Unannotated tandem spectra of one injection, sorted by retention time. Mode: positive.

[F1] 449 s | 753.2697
753.2668, 1.00
685.4366, 0.12
587.5486, 0.06
750.5024, 0.06
686.4380, 0.05
519.2570, 0.04
435.2758, 0.04
732.5039, 0.04
750.9039, 0.04
525.3516, 0.03
750.2694, 0.03
709.9759, 0.03
380.2424, 0.03
438.2795, 0.03
710.4761, 0.03
254.9623, 0.03
738.5103, 0.03
750.7136, 0.03
554.3681, 0.03
670.4554, 0.02
583.3916, 0.02
415.9355, 0.02

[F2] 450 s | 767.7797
767.7780, 1.00
685.4371, 0.14
753.5203, 0.12
753.2702, 0.12
765.5151, 0.11
765.2687, 0.07
686.4424, 0.07
764.5244, 0.06
753.0164, 0.06
765.0167, 0.06
753.7653, 0.04
754.0206, 0.04
765.7713, 0.04
764.8646, 0.03
764.7711, 0.03
754.2729, 0.03
409.2579, 0.03
519.2511, 0.03
764.2787, 0.02
732.2389, 0.02
583.3879, 0.02
438.2780, 0.02

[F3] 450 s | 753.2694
753.2668, 1.00
685.4357, 0.12
750.5024, 0.07
519.2570, 0.07
686.4434, 0.05
587.5471, 0.05
750.9029, 0.04
710.4830, 0.04
750.2503, 0.04
732.4914, 0.04
735.7505, 0.03
525.3439, 0.03
732.2389, 0.03
735.5041, 0.03
735.9949, 0.03
525.8549, 0.03
699.9741, 0.02
447.2853, 0.02
473.9701, 0.02
750.7573, 0.02
749.9946, 0.02
751.0051, 0.02

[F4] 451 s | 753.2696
753.2686, 1.00
685.4344, 0.15
686.4427, 0.10
750.5146, 0.09
751.1005, 0.06
750.2576, 0.06
735.4909, 0.05
709.9836, 0.05
751.3079, 0.05
750.9117, 0.04
416.2634, 0.04
554.3641, 0.04
186.9712, 0.04
519.2562, 0.04
467.3000, 0.04
750.6974, 0.04
496.8260, 0.04
750.0079, 0.04
699.4808, 0.03
735.7461, 0.03
710.4875, 0.03
409.2602, 0.03

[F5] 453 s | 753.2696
753.2678, 1.00
685.4404, 0.13
686.4397, 0.10
750.5073, 0.09
519.2582, 0.07
750.2603, 0.06
751.0999, 0.05
268.9805, 0.04
750.9058, 0.04
409.2625, 0.04
687.4517, 0.04
104.9553, 0.04
699.4734, 0.03
587.5446, 0.03
731.9929, 0.03
467.3035, 0.03
612.4228, 0.03
710.2237, 0.03
750.7651, 0.03
721.4909, 0.03
732.7434, 0.02
447.2836, 0.02

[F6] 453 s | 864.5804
861.2659, 1.00
861.5992, 0.82
860.9316, 0.73
841.9174, 0.60
861.9346, 0.42
841.5818, 0.42
842.2531, 0.40
842.5847, 0.21
862.2695, 0.19
862.6005, 0.10
860.5921, 0.09
842.9192, 0.09
823.5557, 0.08
823.3069, 0.06
823.8045, 0.06
862.8398, 0.05
826.3224, 0.04
826.0737, 0.04
824.0583, 0.03
822.5707, 0.03
823.0615, 0.03
860.8358, 0.03

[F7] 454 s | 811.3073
767.7776, 1.00
768.0304, 0.92
768.2805, 0.70
767.5283, 0.64
811.3085, 0.54
768.5279, 0.35
793.2952, 0.22
793.5451, 0.21
797.0479, 0.20
768.7791, 0.18
797.3064, 0.17
769.0311, 0.17
796.8008, 0.16
753.5247, 0.16
807.5540, 0.14
796.5489, 0.13
793.0438, 0.13
808.3094, 0.13
782.5415, 0.12
797.5466, 0.11
807.8034, 0.11
808.0554, 0.11

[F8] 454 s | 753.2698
753.2687, 1.00
685.4388, 0.17
686.4401, 0.09
519.2616, 0.08
750.5128, 0.06
723.4999, 0.05
751.3002, 0.05
496.3209, 0.05
750.7056, 0.05
750.3093, 0.04
554.3721, 0.04
751.1036, 0.04
750.2628, 0.04
88.0728, 0.04
172.9523, 0.04
268.9811, 0.04
710.2430, 0.03
670.4635, 0.03
736.0065, 0.03
751.4956, 0.03
415.9344, 0.03
104.9566, 0.03

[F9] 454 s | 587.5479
587.5482, 1.00
519.2588, 0.10
104.9572, 0.05
186.9711, 0.04
184.8639, 0.03
520.2620, 0.03
176.0413, 0.02
172.9533, 0.02
284.7978, 0.01
175.0083, 0.01
585.5276, 0.01
585.4509, 0.01

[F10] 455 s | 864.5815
861.2662, 1.00
861.6000, 0.80
860.9318, 0.68
841.9185, 0.55
842.2548, 0.40
841.5848, 0.39
861.9355, 0.35
862.2683, 0.22
842.5876, 0.20
862.5986, 0.10
842.9186, 0.09
860.5870, 0.07
823.8031, 0.04
823.3073, 0.04
823.0524, 0.04
825.8273, 0.03
768.0334, 0.03
826.5773, 0.03
861.0883, 0.03
862.8391, 0.03
860.8348, 0.03
826.0728, 0.03

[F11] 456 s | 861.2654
861.2651, 1.00
841.9182, 0.47
841.5832, 0.40
842.2523, 0.29
842.5864, 0.14
842.9202, 0.08
859.5861, 0.06
823.3046, 0.05
859.3488, 0.04
859.0897, 0.04
823.5662, 0.04
823.7986, 0.04
822.5704, 0.04
843.2603, 0.04
796.7980, 0.04
815.5554, 0.04
815.3131, 0.04
826.3275, 0.04
857.5878, 0.04
767.7811, 0.03
782.5398, 0.03
768.2827, 0.03

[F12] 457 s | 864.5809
861.2652, 1.00
861.5989, 0.72
860.9302, 0.67
841.9162, 0.41
861.9325, 0.36
841.5850, 0.35
842.2505, 0.33
862.2668, 0.18
842.5840, 0.15
862.5991, 0.08
842.9253, 0.08
860.5899, 0.07
862.8419, 0.06
823.3062, 0.06
823.8128, 0.04
823.5588, 0.03
826.3247, 0.03
843.2481, 0.03
826.0697, 0.03
824.0587, 0.03
862.9479, 0.03
823.0524, 0.02

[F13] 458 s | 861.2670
861.2651, 1.00
841.9190, 0.46
841.5829, 0.32
842.2515, 0.27
842.5869, 0.15
859.5823, 0.06
842.9171, 0.05
768.0281, 0.05
859.0901, 0.04
823.3139, 0.04
859.3388, 0.04
823.5566, 0.04
782.2871, 0.03
823.8051, 0.03
797.3041, 0.03
858.5755, 0.03
782.5399, 0.03
822.5656, 0.03
815.3128, 0.03
822.3267, 0.03
467.3022, 0.03
857.5931, 0.03

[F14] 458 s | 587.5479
587.5479, 1.00
519.2584, 0.13
520.2634, 0.06
186.9708, 0.04
104.9577, 0.04
184.8621, 0.04
176.0397, 0.01
521.2602, 0.01
585.5392, 0.01
176.9857, 0.01
228.9611, 0.01
262.8462, 0.01
497.2757, 0.01

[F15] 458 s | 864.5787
861.2651, 1.00
861.5995, 0.70
860.9309, 0.63
841.9171, 0.46
841.5812, 0.37
842.2529, 0.35
861.9356, 0.35
842.5886, 0.20
862.2679, 0.17
862.6019, 0.08
842.9206, 0.08
860.5854, 0.07
862.8448, 0.05
826.5623, 0.04
823.3079, 0.04
823.5544, 0.04
826.0641, 0.04
823.8106, 0.04
862.9367, 0.04
848.8311, 0.03
826.3153, 0.03
860.8210, 0.03

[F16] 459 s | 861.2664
861.2683, 1.00
841.9205, 0.39
841.5820, 0.32
842.2544, 0.19
842.5876, 0.12
842.9277, 0.05
859.5824, 0.05
823.8088, 0.04
797.0534, 0.04
815.5703, 0.04
815.3145, 0.03
858.8443, 0.03
823.5569, 0.03
859.3352, 0.03
796.8026, 0.03
812.5534, 0.03
825.8165, 0.03
843.2524, 0.03
841.0765, 0.03
767.7814, 0.03
823.3032, 0.03
782.5344, 0.02

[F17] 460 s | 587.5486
587.5485, 1.00
519.2566, 0.18
104.9564, 0.10
520.2632, 0.08
184.8649, 0.05
186.9710, 0.05
254.9632, 0.03
172.9548, 0.02
266.8748, 0.02
176.0407, 0.02
585.5536, 0.02
175.0100, 0.01
221.9543, 0.01
284.8012, 0.01

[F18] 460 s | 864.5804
861.2673, 1.00
861.6002, 0.73
860.9305, 0.60
841.9193, 0.48
841.5846, 0.41
861.9360, 0.38
842.2529, 0.32
862.2708, 0.19
842.5873, 0.14
862.6031, 0.11
860.5927, 0.08
842.9222, 0.05
848.8296, 0.04
823.5587, 0.04
843.2521, 0.04
862.8401, 0.04
823.8103, 0.03
823.2994, 0.03
861.8228, 0.03
862.9380, 0.03
823.0624, 0.02
860.8283, 0.02

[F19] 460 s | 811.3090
767.7790, 1.00
767.5315, 0.85
768.0308, 0.75
811.3094, 0.72
768.2816, 0.65
768.5341, 0.39
793.5433, 0.25
796.8022, 0.23
768.7759, 0.18
808.3112, 0.18
793.2993, 0.17
797.0506, 0.16
753.2716, 0.15
796.5460, 0.14
808.0626, 0.14
808.5610, 0.12
769.0291, 0.12
807.5575, 0.11
807.8067, 0.10
808.8029, 0.09
807.9029, 0.09
790.7771, 0.09

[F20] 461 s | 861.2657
861.2648, 1.00
841.9172, 0.34
841.5818, 0.30
842.2512, 0.26
842.5876, 0.12
859.5819, 0.06
842.9234, 0.05
815.3091, 0.04
859.0992, 0.04
812.7920, 0.03
797.0542, 0.03
767.7853, 0.03
812.3106, 0.03
823.5548, 0.03
857.5859, 0.03
815.8079, 0.03
824.0723, 0.03
859.3441, 0.03
841.3246, 0.03
796.8033, 0.03
812.5557, 0.03
409.2565, 0.02

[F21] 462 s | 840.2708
796.8029, 1.00
837.5722, 1.00
797.0502, 0.95
796.5476, 0.93
837.3229, 0.80
797.2982, 0.76
838.0682, 0.76
837.8254, 0.75
838.3266, 0.69
837.0745, 0.58
797.5498, 0.48
823.3040, 0.45
838.5743, 0.44
768.0334, 0.42
782.2865, 0.42
836.8185, 0.39
793.7946, 0.39
793.5438, 0.37
797.8006, 0.37
793.3024, 0.36
782.5483, 0.34
409.2569, 0.34

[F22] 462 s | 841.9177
841.9170, 1.00
796.7997, 0.04
797.0486, 0.04
797.2991, 0.03
796.5422, 0.03
838.3210, 0.02
825.8199, 0.02
823.5535, 0.02
782.7858, 0.02
838.0692, 0.02
823.8035, 0.02
782.5381, 0.02
782.2910, 0.02
826.0688, 0.02
826.3229, 0.02
797.5557, 0.02
823.3099, 0.02
838.5693, 0.02
782.0424, 0.02
801.7858, 0.02
822.5614, 0.01
804.7958, 0.01

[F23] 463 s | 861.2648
861.2637, 1.00
841.9165, 0.36
841.5813, 0.25
842.2499, 0.24
842.5857, 0.12
859.5823, 0.06
842.9189, 0.05
859.0906, 0.04
859.3408, 0.03
782.5469, 0.03
826.0704, 0.03
467.3021, 0.03
815.3076, 0.03
779.0362, 0.03
767.7786, 0.03
797.0455, 0.03
768.2737, 0.03
822.5623, 0.02
812.5551, 0.02
796.8033, 0.02
823.3126, 0.02
841.0744, 0.02

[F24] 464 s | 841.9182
841.9176, 1.00
797.0490, 0.05
796.8005, 0.04
797.3021, 0.04
796.5510, 0.04
823.5641, 0.02
838.3173, 0.02
838.5721, 0.02
797.5535, 0.02
838.0755, 0.02
782.7828, 0.02
797.7973, 0.02
823.8063, 0.02
826.3256, 0.02
782.2888, 0.02
782.0375, 0.02
767.7776, 0.02
782.5447, 0.02
525.3490, 0.02
804.3030, 0.02
496.3269, 0.02
839.7966, 0.02

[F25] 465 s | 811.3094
767.7797, 1.00
768.0284, 0.89
767.5311, 0.75
811.3132, 0.63
768.2821, 0.61
768.5319, 0.47
808.0535, 0.24
807.8050, 0.20
808.5638, 0.19
793.5518, 0.17
807.5551, 0.16
796.8022, 0.16
647.3668, 0.16
797.0522, 0.16
793.2995, 0.15
793.0411, 0.13
808.3069, 0.12
753.2679, 0.11
228.9626, 0.10
807.8969, 0.10
768.7739, 0.09
797.2979, 0.09

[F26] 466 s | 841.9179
841.9168, 1.00
796.8009, 0.05
797.0488, 0.03
838.3171, 0.03
782.2847, 0.03
796.5537, 0.03
826.3176, 0.03
797.3040, 0.02
782.5399, 0.02
797.5505, 0.02
823.3062, 0.02
804.3036, 0.02
823.5602, 0.02
838.0696, 0.02
839.5474, 0.02
839.0540, 0.02
838.5719, 0.02
438.2798, 0.02
826.0815, 0.02
825.8199, 0.02
838.8179, 0.02
467.3039, 0.02

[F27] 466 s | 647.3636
647.3640, 1.00
608.4234, 0.06
186.9711, 0.05
184.8626, 0.04
228.9606, 0.03
609.4176, 0.02
104.9564, 0.02
254.9628, 0.02
172.9498, 0.02
176.0391, 0.02
175.0063, 0.02
252.8688, 0.01
268.9797, 0.01
496.3246, 0.01

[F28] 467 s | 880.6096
880.6156, 1.00
860.9290, 0.58
861.2660, 0.55
861.5947, 0.45
861.9325, 0.20
860.5892, 0.19
876.9443, 0.14
837.8176, 0.14
767.7817, 0.12
876.6160, 0.11
862.2625, 0.10
838.3193, 0.10
841.5757, 0.10
860.2563, 0.10
841.9111, 0.09
877.5975, 0.09
838.0683, 0.08
840.8303, 0.07
877.2856, 0.07
837.5663, 0.07
842.2582, 0.07
833.5777, 0.07

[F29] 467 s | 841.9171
841.9152, 1.00
797.0496, 0.06
796.7997, 0.04
797.2986, 0.03
838.3157, 0.03
838.0650, 0.03
782.2855, 0.03
796.5466, 0.02
826.3162, 0.02
782.7853, 0.02
782.5430, 0.02
826.5644, 0.02
767.7798, 0.02
823.5540, 0.02
768.0256, 0.02
797.5505, 0.02
823.3074, 0.02
838.5659, 0.02
839.5482, 0.02
839.3059, 0.02
768.2816, 0.02
824.0491, 0.02

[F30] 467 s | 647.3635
647.3613, 1.00
608.4177, 0.16
186.9692, 0.06
609.4223, 0.06
172.9566, 0.06
184.8610, 0.05
104.9563, 0.05
228.9632, 0.05
254.9611, 0.04
166.9810, 0.03
268.9802, 0.02
221.9501, 0.02
409.2568, 0.02
351.2126, 0.02

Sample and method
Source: Paenibacillus
Mass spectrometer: impact HD
Sample: material: bacterial culture extract; treatment: coffee extract; medium: Nutrient Broth; time: 96 h
Study: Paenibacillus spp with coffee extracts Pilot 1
